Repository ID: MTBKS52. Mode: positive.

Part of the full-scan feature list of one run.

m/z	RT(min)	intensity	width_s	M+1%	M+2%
112.523	13.09	2.5e1	8	-	-
595.262	13.11	6.4e1	5	-	-
145.954	13.11	1.6e1	6	-	-
465.692	13.12	7.2e1	6	-	-
466.693	13.12	3.9e1	6	-	-
464.182	13.12	3.0e1	5	-	-
891.466	13.12	9.3e1	4	-	-
271.181	13.12	4.3e1	3	-	-
158.960	13.12	2.8e1	4	-	-
975.347	13.12	2.8e1	3	-	-
897.437	13.13	6.0e1	4	-	-
335.137	13.13	4.2e1	4	-	-
533.381	13.13	3.5e1	4	-	-
839.420	13.13	3.5e1	11	-	-
115.967	13.13	2.3e1	5	-	-
900.917	13.13	1.6e1	3	-	-
682.292	13.14	4.5e1	5	70	-
546.366	13.14	2.7e1	6	-	-
395.046	13.16	1.6e1	3	-	-
261.212	13.17	3.8e1	4	-	-
243.873	13.17	1.9e1	3	-	-
591.055	13.17	1.8e1	4	-	-
851.418	13.18	1.7e1	5	-	-
926.319	13.19	2.6e1	3	92	-
1303.624	13.19	1.7e1	4	-	-
923.318	13.19	1.7e1	7	-	-
925.330	13.20	4.2e1	5	-	-
245.214	13.20	2.8e1	6	-	-
463.163	13.20	1.9e1	4	-	-
101.075	13.20	1.8e1	8	-	-
489.138	13.21	4.2e1	8	-	-
891.398	13.21	3.6e1	5	-	-
158.964	13.21	2.3e1	9	-	-
173.023	13.21	2.2e1	4	-	-
924.327	13.21	1.7e1	4	-	-
870.422	13.22	9.1e1	7	32	-
489.131	13.22	4.7e1	8	-	-
158.959	13.22	1.8e1	5	-	-
182.966	13.23	3.2e1	3	-	-
155.010	13.23	2.7e1	5	-	-
